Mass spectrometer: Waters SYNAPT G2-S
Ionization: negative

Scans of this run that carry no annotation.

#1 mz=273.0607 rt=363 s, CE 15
strong (>30%): 134.9559 152.9699 255.0496 256.0503
medium (5-30%): 118.9628 136.9545 136.9719 152.9742 153.9740 161.0442 169.9363 177.0744 186.1248 208.8656 214.8902 222.0167 238.0377 257.0492

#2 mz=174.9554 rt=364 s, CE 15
strong (>30%): 97.3153 100.9498 151.9553

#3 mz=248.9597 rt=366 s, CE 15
strong (>30%): 74.9898 142.8720 181.0477 189.0202 205.9195 210.9658 223.8694
medium (5-30%): 185.1907 204.8979

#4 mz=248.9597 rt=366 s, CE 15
strong (>30%): 116.9107 121.1752 184.7764 185.8854

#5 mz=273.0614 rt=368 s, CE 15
strong (>30%): 112.0903 120.9433 133.0014 134.9576 142.9655 152.9650 191.8540 210.8699 237.0393 239.0169 239.0367 255.0496 257.0454
medium (5-30%): 62.0865 92.0424 144.0687 229.0175 257.0522

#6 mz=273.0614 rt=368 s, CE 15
strong (>30%): 134.9578 152.9690 255.0482 255.0540 256.0477
medium (5-30%): 94.9814 116.9470 118.9604 120.9417 136.9715 142.9644 179.0500 183.0339 223.0162 226.8677 228.8951 254.0364 256.0543

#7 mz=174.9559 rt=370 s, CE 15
strong (>30%): 130.9664
medium (5-30%): 164.8868

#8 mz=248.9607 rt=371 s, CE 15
strong (>30%): 105.9324 108.0537 112.9873 124.0089 147.0730 149.0601 152.9024 153.0449 157.8915 180.9054 185.1360 210.0906 212.9409 223.1077 224.8811 233.7299 245.8636 246.8661

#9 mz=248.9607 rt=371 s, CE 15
strong (>30%): 132.1060 157.0516

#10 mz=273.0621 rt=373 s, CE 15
strong (>30%): 163.0639 237.0420 255.0496 256.0486
medium (5-30%): 94.9798 136.9569 136.9754 142.9636 144.1202 148.1514 153.9700 169.8709 179.0580 211.8618 215.2529 221.1989 226.8737 228.0474

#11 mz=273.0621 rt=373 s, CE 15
strong (>30%): 134.9583 225.9544 237.0439 255.0511
medium (5-30%): 119.9352 119.9692 122.9371 135.0831 153.9660 177.0749 185.1433 185.8803 203.1088 207.0633 208.8664 226.8821 229.0399 238.0445

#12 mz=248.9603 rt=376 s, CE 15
strong (>30%): 104.0523 141.9563 146.0832 150.1942 159.0024 185.1289 205.9904 216.9432 224.9507 226.2504 228.0131 236.2644
medium (5-30%): 129.9786 129.9966 148.8997 160.8950 161.1054 182.9405

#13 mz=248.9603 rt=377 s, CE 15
strong (>30%): 59.0138 93.0345 136.9300 219.0650 221.8641

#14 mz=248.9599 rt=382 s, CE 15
strong (>30%): 58.0760 132.9744 159.8867 161.0015 221.8793 231.7346
medium (5-30%): 88.0732 148.9191 175.0728 180.9214 188.8642 206.9388 207.1040 212.8606 220.8765

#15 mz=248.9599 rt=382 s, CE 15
strong (>30%): 65.9242 133.8849 180.9243 239.9399

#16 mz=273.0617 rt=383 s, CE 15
strong (>30%): 76.9718 120.9426 134.9570 136.9751 152.9651 153.9700 201.2406 205.8641 206.9898 211.0761 228.8921 229.9880 230.0412 233.1529 237.0415 257.0491 258.0247 263.2763

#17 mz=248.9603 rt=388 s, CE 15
strong (>30%): 65.9658 132.9204 136.9095 149.1538 165.0221 178.0480 184.0268 185.1203 203.2271 235.2060
medium (5-30%): 104.9401

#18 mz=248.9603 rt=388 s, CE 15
strong (>30%): 89.1165 93.0027 118.9429 147.9706 148.9936 150.9362 173.0802 189.9563 231.1096
medium (5-30%): 112.9845

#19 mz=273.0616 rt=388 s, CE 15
strong (>30%): 139.0795 161.0426 221.0077 235.0252 237.0405 238.0459 239.0216 255.0503
medium (5-30%): 74.9898 121.9405 152.9716 162.1789 179.0527 191.0788 218.9056 226.8842 257.0496 269.2122

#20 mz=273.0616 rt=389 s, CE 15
strong (>30%): 134.9565 255.0520
medium (5-30%): 120.9407 136.9417 144.9462 146.9617 152.9693 155.1454 209.0625 222.0158 230.8908 237.0371 241.0187 241.0349 241.7974 253.0409 256.0536 259.0917

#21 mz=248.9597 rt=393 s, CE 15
strong (>30%): 55.0373 83.0318 119.9118 155.9608 168.8637 181.0325 181.0482 196.1076 216.7629 223.2580 231.1040
medium (5-30%): 64.0102 112.9934 121.0961 164.9514 180.9194 194.8922 217.0720

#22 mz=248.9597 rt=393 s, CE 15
strong (>30%): 65.0275 85.0507 120.9598 184.9146 215.9120 228.0593
medium (5-30%): 152.9072 207.8515

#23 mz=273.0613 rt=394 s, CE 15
strong (>30%): 134.9563 237.0432 255.0499
medium (5-30%): 118.9607 120.9394 135.9586 152.9666 153.9732 154.9849 162.8236 176.0597 191.8260 218.8867 230.8645 239.0173 255.9421 256.0505 260.2614

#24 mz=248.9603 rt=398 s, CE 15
strong (>30%): 78.9591 118.0846 137.0269 137.8474 138.1531 190.8765 221.1602
medium (5-30%): 122.9731 137.0042 160.9908 171.9847 186.0242 206.0655 206.8714 209.9230 235.0561 242.9905

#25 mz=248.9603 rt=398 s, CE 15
strong (>30%): 162.9252 188.8629 203.8298 205.1266 218.0625 244.7325

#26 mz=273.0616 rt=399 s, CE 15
strong (>30%): 118.9623 134.9595 136.9759 149.8955 160.1022 178.0744 208.8697 210.8690 227.8778 237.0371 237.0471 238.0404 239.0179 241.0136 255.0495 257.0347
medium (5-30%): 177.0745 257.0455

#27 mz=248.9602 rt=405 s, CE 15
strong (>30%): 145.0794 159.0277 194.9841 209.0245 212.8641

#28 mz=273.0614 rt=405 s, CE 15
strong (>30%): 134.9582 152.9686 154.9497 255.0501 256.0519
medium (5-30%): 118.9623 119.9333 120.9415 136.9530 137.0234 162.0247 175.1113 194.0823 212.8697 222.0196 237.0381 238.0430 239.0220

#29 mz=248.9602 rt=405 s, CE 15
strong (>30%): 146.9240 190.9590
medium (5-30%): 136.9377

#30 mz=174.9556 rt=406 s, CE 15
strong (>30%): 92.4013
medium (5-30%): 59.5414 87.2976 119.4698 140.9398 146.9591

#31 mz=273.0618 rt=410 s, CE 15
strong (>30%): 237.0413 255.0505 256.0574
medium (5-30%): 93.0359 119.9617 120.9431 134.9570 152.9645 152.9719 157.0883 162.0445 171.9683 175.9126 176.0583 181.1784 198.0942 220.8212 239.0204

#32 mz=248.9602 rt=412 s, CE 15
strong (>30%): 66.9850 83.0659 84.8762 95.8795 145.9478 195.0134
medium (5-30%): 108.9164 112.9868 115.9967 150.0359 164.0351 166.8075 172.1438 200.1999 207.0103 212.7995 220.1460 221.2503

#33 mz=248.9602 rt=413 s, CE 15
strong (>30%): 55.1885 174.9201

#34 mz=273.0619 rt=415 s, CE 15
strong (>30%): 118.9626 120.9409 134.9591 191.2389 237.0393 239.0474 255.0506 256.0529
medium (5-30%): 94.9804 99.0435 116.9470 122.0580 135.9544 218.9992 221.0097 226.8723 237.2627 255.0617

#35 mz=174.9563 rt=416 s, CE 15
strong (>30%): 57.0048 74.0638 86.9740 94.0921 94.9463 95.9372 96.0548 107.0960 119.8592 130.9649 131.9214

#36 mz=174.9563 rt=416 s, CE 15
strong (>30%): 130.9645

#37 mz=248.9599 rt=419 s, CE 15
strong (>30%): 73.8792 85.9670 101.9406 117.9230 131.0738 147.0120 155.8254 156.9669 164.1133 187.0004 195.9352 204.8447 205.0371 205.1764
medium (5-30%): 134.0036 165.0712 180.0658

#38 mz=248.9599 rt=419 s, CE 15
strong (>30%): 82.9989 86.9747 148.9254 152.8745

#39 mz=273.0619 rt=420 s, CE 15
strong (>30%): 116.9989 136.9740 152.9671 255.0500 256.0506
medium (5-30%): 116.9480 118.9627 120.9437 134.9570 138.9091 175.0594 208.8662 214.1249 237.0394 238.0446 256.0438 257.0479 258.0556

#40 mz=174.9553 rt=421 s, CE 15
strong (>30%): 61.0345 84.8853 86.9768 102.9045 104.0243 108.9052 109.9093 159.9005
medium (5-30%): 52.0265 128.8295 143.9898

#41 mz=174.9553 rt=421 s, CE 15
strong (>30%): 66.6886 102.9720 103.9735 130.9698

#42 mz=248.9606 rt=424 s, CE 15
strong (>30%): 58.8919 91.8656 130.9901 137.0261 141.1314 152.0352 152.1293 154.8623 164.8928 174.9168 179.0118 204.0938 207.2020

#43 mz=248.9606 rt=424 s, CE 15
strong (>30%): 55.9695 62.9640 164.0281 230.8528
medium (5-30%): 102.9241

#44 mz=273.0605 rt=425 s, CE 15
strong (>30%): 120.9419 255.0516 256.0518
medium (5-30%): 100.0905 118.9627 122.9468 136.9364 191.2209 210.8571 226.0470 226.9735 237.0374 237.0429 239.0201 239.0370 247.2678 255.0302 269.7034

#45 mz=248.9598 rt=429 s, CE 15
strong (>30%): 71.9577 87.0175 126.0655 137.0246 146.9528 156.0644 175.8869 181.8567 194.9251 215.8263 244.8006
medium (5-30%): 65.9764 138.9110 144.0167 182.9514 183.8744 231.1030 238.2402

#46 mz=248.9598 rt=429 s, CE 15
strong (>30%): 117.9692 164.9012 175.2120

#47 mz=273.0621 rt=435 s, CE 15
strong (>30%): 105.9481 134.9596 135.9568 152.9669 177.0719 237.0403 238.0440 255.0487 255.0537 256.0556
medium (5-30%): 57.9655 116.9481 117.0094 120.9405 134.9544 151.0494 203.1304 239.0176

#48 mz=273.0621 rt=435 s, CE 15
strong (>30%): 118.9616 134.9586 136.9558 177.0723 239.0197 255.0490 256.0527 257.0520
medium (5-30%): 136.9400 152.9664 159.0291 197.0261 208.8689 237.0228 237.0400 238.0047 254.0732 256.0439

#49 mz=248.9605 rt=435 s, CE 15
strong (>30%): 53.9340 54.9357 76.0482 82.0544 84.9092 94.1271 98.1317 103.8945 120.0095 137.1812 190.0163 195.2111 212.1855 222.0695 237.2253
medium (5-30%): 64.0410 232.0598 244.9456

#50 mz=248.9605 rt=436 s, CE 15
strong (>30%): 49.9993 73.4808 112.9819

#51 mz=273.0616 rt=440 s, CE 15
strong (>30%): 134.9572 136.9733 152.9692 237.0397 239.0413 252.7372 255.0511 256.0545
medium (5-30%): 76.9697 133.0146 135.9621 138.9455 177.0748 221.0099 223.0078 235.0256 238.0420 255.0443

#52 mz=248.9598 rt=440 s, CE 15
strong (>30%): 81.0703 109.9155 117.0813 167.9784 175.8377 195.9949 197.2312 221.1314 228.9712
medium (5-30%): 67.0752 68.0400 81.9245 94.0154 115.9428 183.8330

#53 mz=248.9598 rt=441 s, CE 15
strong (>30%): 96.9593 117.0321 130.9662 136.9247 164.9299 213.0980

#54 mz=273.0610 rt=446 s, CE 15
strong (>30%): 93.0018 134.9549 134.9593 134.9950 153.9673 162.0770 219.7761 224.0138 237.0440 237.0500 239.0353 255.0488 255.0538 256.0566 257.0479 273.0597
medium (5-30%): 136.9735 137.9730

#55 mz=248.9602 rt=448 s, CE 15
strong (>30%): 55.0357 55.0687 110.9504 115.9872 116.0031 150.0005 170.9814 172.1684 206.1004
medium (5-30%): 91.0629 113.0338 135.0712 142.0968 161.0607 180.9152 216.0677 234.0105 242.9808

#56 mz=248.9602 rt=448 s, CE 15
strong (>30%): 64.9940 116.8830 140.9155 148.9014 211.8678 220.2432 233.1661

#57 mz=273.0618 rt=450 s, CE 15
strong (>30%): 134.9556 255.0503 256.0489
medium (5-30%): 90.0349 118.9613 120.9622 152.9679 178.0798 191.0151 195.0540 221.9335 229.8752 238.0417 238.2164 239.0418 248.7667 256.0563 270.1055

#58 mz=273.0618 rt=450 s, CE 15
strong (>30%): 237.0412 255.0499
medium (5-30%): 120.9410 120.9449 121.9310 134.9570 136.9388 196.9686 210.8629 221.0062 233.0596 235.0213 238.0407 240.0419 256.0507 257.0495
weak (<5%): 132.9952 152.9658

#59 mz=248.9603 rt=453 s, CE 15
strong (>30%): 102.0576 108.0206 114.0079 118.9365 125.1603 139.8619 180.9276 182.1023 188.0161 189.9308 230.8324
medium (5-30%): 60.0213 112.9833 162.9198 180.9219 207.0021 231.8205

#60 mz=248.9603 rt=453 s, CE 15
strong (>30%): 112.9262 137.0227 142.8945 158.9123 166.9328 192.9089 235.0598

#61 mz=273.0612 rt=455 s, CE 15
strong (>30%): 134.9561 237.0431 255.0538 256.0524
medium (5-30%): 76.9728 110.0237 122.8457 136.9756 143.9341 154.9648 161.8099 175.0645 196.9065 248.7652 250.0380 259.2441 268.8452 273.0613

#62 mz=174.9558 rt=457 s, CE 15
strong (>30%): 101.8932 102.9718 114.1013 140.0817
medium (5-30%): 86.9760 87.0433

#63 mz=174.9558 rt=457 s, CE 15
strong (>30%): 53.3751 56.0889 123.2159 132.6959

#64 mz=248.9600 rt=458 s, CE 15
strong (>30%): 60.9701 101.8711 116.0574 120.9050 130.9716 134.1666 136.9337 153.0953 158.9260
medium (5-30%): 75.0312 99.9506 133.0651 145.1362 153.8789 155.9143

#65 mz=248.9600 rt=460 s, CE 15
strong (>30%): 51.9349 156.9081 213.0974

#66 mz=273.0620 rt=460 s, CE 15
strong (>30%): 255.0500
medium (5-30%): 58.0628 74.9916 76.9696 121.9419 134.9582 136.9554 194.1369 206.9936 237.0377 239.0211 256.0518 257.0454 258.0559 258.0907 259.0645 262.2964 262.8852

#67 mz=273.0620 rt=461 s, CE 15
strong (>30%): 255.0512 256.0521
medium (5-30%): 118.9621 120.9461 134.9584 135.0458 135.9543 136.9716 161.0469 176.0203 178.8397 211.0202 226.8776 237.0367 238.0447 239.0231 253.0336 257.0564

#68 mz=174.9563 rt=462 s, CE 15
strong (>30%): 55.0684 87.9929 100.9044 113.9996 116.8751 141.9183 146.9208 153.0286 165.1152
medium (5-30%): 79.0881

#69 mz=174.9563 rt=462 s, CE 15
strong (>30%): 57.3269

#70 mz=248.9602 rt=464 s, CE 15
strong (>30%): 55.9061 78.8803 101.9075 114.1060 120.0166 130.0647 138.9433 165.1134 168.8892 181.1711 209.8658 213.0385
medium (5-30%): 104.0105 132.9188 133.1660 137.0266 137.9743 140.8940

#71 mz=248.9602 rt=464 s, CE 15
strong (>30%): 68.9921 193.0813 214.0928 230.9504
medium (5-30%): 92.9192

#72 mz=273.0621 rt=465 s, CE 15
strong (>30%): 134.9590 255.0505
medium (5-30%): 101.0426 115.0725 116.9482 117.0036 118.9601 120.9616 149.9175 201.9294 220.1019 222.0213 237.0366 237.0435 256.0526 256.2571 257.0522 257.0591

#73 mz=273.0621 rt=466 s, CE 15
strong (>30%): 152.9693 237.0386 239.0221 255.0518 256.0507
medium (5-30%): 116.8972 118.9651 119.9375 120.9427 120.9597 121.9400 135.9594 136.9723 210.8862 229.8740 235.0261 241.0193 256.0572

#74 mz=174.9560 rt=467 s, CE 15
strong (>30%): 69.0120 83.8716 86.9759 100.9684 106.1101 130.0074
medium (5-30%): 134.9020
